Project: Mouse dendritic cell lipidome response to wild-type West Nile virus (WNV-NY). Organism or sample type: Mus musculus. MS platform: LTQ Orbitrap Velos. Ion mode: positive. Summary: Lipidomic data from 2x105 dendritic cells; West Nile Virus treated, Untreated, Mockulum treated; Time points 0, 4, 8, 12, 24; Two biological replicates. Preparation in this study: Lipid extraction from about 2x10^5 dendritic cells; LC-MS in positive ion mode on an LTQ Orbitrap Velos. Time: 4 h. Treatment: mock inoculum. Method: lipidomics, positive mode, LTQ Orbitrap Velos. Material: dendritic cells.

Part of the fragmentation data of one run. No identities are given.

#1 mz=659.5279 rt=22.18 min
Large, above 30% of base peak: 642.4813	603.3033	488.3773. Medium, 5-30%: 651.0612	641.4103	627.3474	623.6611	602.3239	601.4659	587.5661	583.6921	571.4634	525.3422	489.2656	487.4256	461.8902	460.3930	375.3655	346.3386	188.1357	173.1319	172.1223.

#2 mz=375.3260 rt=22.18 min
Large, above 30% of base peak: 319.1130	263.0500. Medium, 5-30%: 155.1085	142.1242	125.0974	97.1024. Small, below 5%: 173.1194	172.1352	135.0819	109.1026	107.0869.

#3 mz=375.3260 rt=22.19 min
Large, above 30% of base peak: 319.1165	188.0958. Medium, 5-30%: 216.1494	172.1152	170.1083	155.1167	153.0689	142.1645	135.0605	125.0423	107.0644	93.0785. Small, below 5%: 358.2791	357.3340	320.1323	263.1429	217.1963	173.1097	171.0836	117.1516	111.0824	109.0797.

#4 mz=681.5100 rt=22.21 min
Large, above 30% of base peak: 664.4620	663.4401	649.5010	625.4486	622.4202	195.0462. Medium, 5-30%: 673.0354	672.2133	661.0743	652.4268	645.4770	628.9546	623.6831	605.3781	583.4443	581.6460	463.4864	422.2596	391.6787	352.2963	350.0751	278.1926.

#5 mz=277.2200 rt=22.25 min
Large, above 30% of base peak: 259.1946	165.0930. Medium, 5-30%: 261.2171	260.1610	242.1713	241.1913	235.1617	231.2018	221.0854	207.0844	193.1611	179.0973	177.1019	162.9565	155.1720	151.0835	147.0973	133.1191	119.1019	113.1381. Small, below 5%: 185.1301	149.1298.

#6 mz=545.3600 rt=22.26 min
Large, above 30% of base peak: 527.4440	489.2506. Medium, 5-30%: 528.5597	513.4420	509.3829	500.4740	488.2123	486.4021	483.3746	473.2911	459.5446	433.2978	429.3862	415.3918	371.2839	317.2811	316.1810	315.1541	314.1793	313.2220	290.2716	255.2119.

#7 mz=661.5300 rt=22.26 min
Large, above 30% of base peak: 629.2961	597.2662	555.0858	392.0832	391.1725	194.1165	185.1668. Medium, 5-30%: 638.7423	537.1322	477.2387	423.1051	417.0036	416.2715	407.8975	345.7849	281.1368	239.8133	191.7859	174.1255	154.1499	152.1197	96.8866.

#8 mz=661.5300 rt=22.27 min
Large, above 30% of base peak: 630.3791	629.2791. Medium, 5-30%: 653.2509	652.4944	644.3953	643.5383	626.2802	605.2166	603.5115	598.4901	572.2057	561.3859	505.5164	490.3743	489.3979	455.1666	377.2292	376.2727	366.1573	334.2453	332.2504	255.2447.

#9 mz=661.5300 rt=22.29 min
Large, above 30% of base peak: 643.4420	630.3837	629.2609. Medium, 5-30%: 644.3544	626.3377	617.4352	606.3410	605.3884	603.3766	601.5126	561.3777	547.4810	505.3340	490.3316	489.3856	377.2598	375.3292	348.2323	334.2512	318.2377	255.2337	205.8799.

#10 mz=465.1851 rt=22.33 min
Large, above 30% of base peak: 259.0160	213.0545. Medium, 5-30%: 465.1851	435.1740	409.1221	229.0049	195.0437	183.0436	165.0330. Small, below 5%: 447.1741	379.1108	210.9941	147.0221	117.0113	113.0010.

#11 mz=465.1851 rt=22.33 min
Large, above 30% of base peak: 435.1675	258.9767. Medium, 5-30%: 409.1130	212.9940. Small, below 5%: 448.3457	447.3264	435.8274	393.4312	259.7552	229.0022	194.9896.

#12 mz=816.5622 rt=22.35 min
Large, above 30% of base peak: 799.5258	798.5656	797.9114	785.6450	781.6819	761.0623	742.4647	697.4404	588.1006	194.9638. Medium, 5-30%: 773.4402	757.9905	745.4716	723.8262	700.7662	695.2633	694.2145	657.3099	639.3641	608.6248	589.5637	463.3786.

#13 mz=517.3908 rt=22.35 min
Large, above 30% of base peak: 353.1916	165.0328. Medium, 5-30%: 466.8672	461.2308	452.0318	445.5240	445.4933	419.4984	322.3717	230.1395	165.1034	163.0530	114.8770.

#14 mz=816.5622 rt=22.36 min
Large, above 30% of base peak: 816.5709	798.5726. Medium, 5-30%: 799.6604	790.9937	785.5431	781.5758	780.7046	771.1381	760.4928	756.4374	743.3984	742.2595	709.2405	697.4546	686.4111	664.7264	616.6588	547.7918	519.5145	494.4081	487.3789	227.1828.

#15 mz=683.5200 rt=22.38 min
Large, above 30% of base peak: 665.3765	638.4390	627.3995	429.1106	341.2083. Medium, 5-30%: 651.5679	648.7498	637.5674	611.5062	609.5096	582.4418	565.4141	545.4833	513.2167	496.1581	489.3928	434.1857	402.2506	389.2788	365.2842	356.2733	355.1202.

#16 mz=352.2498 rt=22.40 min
Large, above 30% of base peak: 306.2054	210.0198	194.0507	193.0361	165.0681. Medium, 5-30%: 350.3320	335.3097	334.1522	192.1376	166.1581	164.1398. Small, below 5%: 317.2818	310.2317	306.9123	280.2690	278.2815	239.1791	238.1124	212.0767	211.1653	195.1032	149.9747.

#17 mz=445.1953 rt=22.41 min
Large, above 30% of base peak: 389.1241	335.1407	271.1985. Medium, 5-30%: 429.1314	353.2286	333.0536	279.1108	241.1698	215.1052. Small, below 5%: 428.3522	427.3795	390.3509	269.1503	256.8787	243.2315	223.0771	213.1428	159.0471	121.1533.

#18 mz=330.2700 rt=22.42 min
Large, above 30% of base peak: 120.1032	102.0926. Medium, 5-30%: 312.2940	285.2460.

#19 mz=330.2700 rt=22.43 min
Large, above 30% of base peak: 312.2632. Medium, 5-30%: 313.2499	296.3111	285.3132	252.9832	120.1311. Small, below 5%: 315.2894	302.2767	271.2828	270.3159	269.3224	255.0367	254.1050	250.2051	244.9725	241.2548	238.2791	230.2098	227.1449	175.1111	155.1360	149.0640.

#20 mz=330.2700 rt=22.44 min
Large, above 30% of base peak: 312.2710. Medium, 5-30%: 313.2592	296.3065	285.1931	120.1637	102.1273. Small, below 5%: 321.3610	314.2674	302.0105	294.2995	288.2098	256.1933	253.0038	247.2680	246.1921	238.2574	231.0353	211.9557	178.0099	175.0154	172.2067	103.0970.

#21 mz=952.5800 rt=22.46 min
Large, above 30% of base peak: 935.6487	920.7001	917.5701	909.6510	888.8436	839.5282	784.0386	766.0048	729.4502	699.1656	681.6421	680.9432	520.2356	508.1740	503.4975	465.5522	405.0334	348.3175	292.1270	289.3333	249.2101	233.2245.

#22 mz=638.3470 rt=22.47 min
Large, above 30% of base peak: 582.2526. Medium, 5-30%: 581.2493	526.1894	525.1869	394.0941	393.0909. Small, below 5%: 470.1266	338.0301	337.0274	147.1188.

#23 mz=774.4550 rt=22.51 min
Large, above 30% of base peak: 697.3650	621.4468. Medium, 5-30%: 758.2932	757.4568	756.5446	743.3783	742.4683	739.5568	731.3020	728.8647	718.3662	665.3804	603.4857	602.8633	583.0320	481.3111	445.3734	390.3052	385.2911. Small, below 5%: 717.4861	482.5854	183.9931.

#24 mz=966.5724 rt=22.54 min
Large, above 30% of base peak: 949.9863	767.5427. Medium, 5-30%: 931.6240	930.7233	922.9010	917.3130	895.2144	834.3918	804.6245	768.5590	744.0416	723.4581	694.4579	661.4836	639.4528	518.9419	465.0601	359.1065	237.2560. Small, below 5%: 939.4373	866.7233	486.3600.

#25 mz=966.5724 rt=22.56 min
Large, above 30% of base peak: 767.5549. Medium, 5-30%: 949.8190	948.6309	939.4713	934.5762	910.7308	892.3035	881.4315	838.6523	786.2266	782.9236	768.7589	729.2540	688.3873	685.7317	673.6765	646.4570	637.6339	616.2303	587.2158	510.2968	441.3015.

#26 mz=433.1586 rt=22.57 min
Large, above 30% of base peak: 377.0932	320.9963. Medium, 5-30%: 416.3404	415.3077	335.1669	279.0537	244.9450	222.9866	215.0946. Small, below 5%: 414.2812	401.1939	398.3919	394.3820	377.9372	376.2591	322.9799	271.2165	227.0175	225.0470	171.1695	159.1379	154.1278.

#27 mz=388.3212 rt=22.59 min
Large, above 30% of base peak: 371.3192	370.4464	333.1440	332.2338. Medium, 5-30%: 365.6621	342.2466	341.3389	328.3505	308.3348	269.2464	151.1641. Small, below 5%: 360.4387	353.3525	331.0973	309.2745	303.2227	297.2637	279.2256	223.0593	170.0576.

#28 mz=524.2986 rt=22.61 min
Large, above 30% of base peak: 469.1087. Medium, 5-30%: 507.4161	506.3610	505.5680	336.3391	319.3250	194.9805. Small, below 5%: 516.1072	489.4136	488.3849	479.3720	478.4274	466.5439	451.3430	413.1447	354.4240	286.1575	245.2078	239.1050	186.2033	185.0648	184.0184.

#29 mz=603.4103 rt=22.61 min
Large, above 30% of base peak: 239.0258. Medium, 5-30%: 518.3255	459.2530	445.1966	405.1315	389.1314	349.0632	279.1176	223.0553	133.0872	104.1085. Small, below 5%: 561.2750	542.9141	532.9492	354.0916	351.1669	333.0664	308.1572	280.0626	219.1802	151.9234	150.8787.

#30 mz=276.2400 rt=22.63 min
Large, above 30% of base peak: 259.2189. Medium, 5-30%: 258.2384	241.1783	231.1739	175.0837	161.0664. Small, below 5%: 259.9653	220.2459	217.1465	206.1641	203.2245	194.1891	182.1184	177.1801	165.1066	163.1378	159.0637	149.0841	147.1361	135.0777	121.0993.
